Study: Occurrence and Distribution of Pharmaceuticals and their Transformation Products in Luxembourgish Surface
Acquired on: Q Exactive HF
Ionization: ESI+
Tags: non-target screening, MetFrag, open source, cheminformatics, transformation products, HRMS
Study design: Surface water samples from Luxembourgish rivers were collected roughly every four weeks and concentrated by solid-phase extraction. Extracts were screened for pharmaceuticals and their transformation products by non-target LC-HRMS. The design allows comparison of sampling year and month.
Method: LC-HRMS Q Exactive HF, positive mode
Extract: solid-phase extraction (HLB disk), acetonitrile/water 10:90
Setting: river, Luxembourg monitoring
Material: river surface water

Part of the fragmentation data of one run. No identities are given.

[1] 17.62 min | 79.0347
61.0109 [333], 62.0187 [83], 62.9901 [36], 63.9979 [1000]

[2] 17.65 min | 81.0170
63.0066 [212], 64.0145 [52], 64.9859 [19], 65.9937 [585], 81.0172 [1000]

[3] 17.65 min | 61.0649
61.0109 [221], 61.0399 [103], 61.0650 [1000]

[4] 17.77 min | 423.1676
110.0341 [36], 189.0291 [987], 201.0656 [47], 210.0869 [51], 257.1281 [1000], 275.1389 [32], 355.1312 [34], 423.1682 [516]

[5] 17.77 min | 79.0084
61.0109 [337], 62.0187 [81], 62.9902 [35], 63.9979 [1000]

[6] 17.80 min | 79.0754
61.0109 [349], 62.0187 [84], 62.9901 [35], 63.9979 [1000]

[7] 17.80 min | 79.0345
61.0109 [343], 62.0187 [85], 62.9901 [35], 63.9979 [1000]

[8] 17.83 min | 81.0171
63.0066 [215], 64.0145 [50], 64.9859 [22], 65.9937 [595], 81.0172 [1000]

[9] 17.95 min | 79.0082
61.0109 [351], 62.0187 [86], 62.9901 [38], 63.9979 [1000]

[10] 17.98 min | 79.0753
61.0109 [338], 62.0187 [82], 62.9901 [35], 63.9979 [1000]

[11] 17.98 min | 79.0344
61.0109 [348], 62.0187 [84], 62.9901 [35], 63.9979 [1000]

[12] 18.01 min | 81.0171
63.0066 [212], 64.0145 [51], 64.9859 [20], 65.9937 [589], 81.0172 [1000]

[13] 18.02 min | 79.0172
61.0108 [348], 62.0187 [81], 62.9901 [35], 63.9979 [1000]

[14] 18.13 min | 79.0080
61.0108 [345], 62.0187 [83], 62.9901 [35], 63.9979 [1000]

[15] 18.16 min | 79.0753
61.0108 [347], 62.0187 [81], 62.9901 [36], 63.9979 [1000]

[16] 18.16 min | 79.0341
61.0109 [345], 62.0187 [83], 62.9901 [35], 63.9979 [1000]

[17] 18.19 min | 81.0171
63.0066 [209], 64.0145 [50], 64.9859 [21], 65.9937 [587], 81.0172 [1000]

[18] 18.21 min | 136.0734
80.0576 [72], 91.0543 [185], 93.0016 [65], 108.0890 [182], 109.0110 [82], 136.0759 [1000]

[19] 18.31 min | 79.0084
61.0108 [349], 62.0187 [82], 62.9901 [35], 63.9979 [1000]

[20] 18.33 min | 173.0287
111.0443 [48], 116.9663 [51], 130.9820 [98], 131.0856 [58], 144.9977 [97], 145.1014 [46], 155.0705 [46], 156.9976 [48], 159.0134 [1000], 173.0292 [261]

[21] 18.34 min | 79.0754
61.0108 [351], 62.0187 [85], 62.9901 [37], 63.9979 [1000]

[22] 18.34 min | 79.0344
61.0109 [340], 62.0187 [85], 62.9901 [35], 63.9979 [1000]

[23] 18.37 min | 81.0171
63.0067 [221], 64.0145 [52], 64.9859 [21], 65.9937 [606], 79.0544 [19], 81.0172 [1000]

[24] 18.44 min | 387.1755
118.9718 [104], 120.9874 [1000], 311.1595 [275]

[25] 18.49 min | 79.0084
61.0109 [348], 62.0187 [82], 62.9901 [37], 63.9979 [1000]

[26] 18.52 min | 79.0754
61.0108 [338], 62.0186 [82], 62.9901 [35], 63.9979 [1000]

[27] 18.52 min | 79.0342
61.0109 [330], 62.0187 [86], 62.9901 [36], 63.9979 [1000]

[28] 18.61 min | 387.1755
118.9718 [98], 120.9874 [1000], 311.1593 [246], 355.1319 [70]

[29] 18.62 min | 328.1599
154.0733 [8], 188.2012 [12], 226.0965 [14], 227.1006 [24], 228.1076 [15], 234.0403 [16], 252.0523 [6], 296.1728 [9], 328.1602 [1000]

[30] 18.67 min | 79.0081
61.0109 [338], 62.0187 [84], 62.9901 [36], 63.9979 [1000]
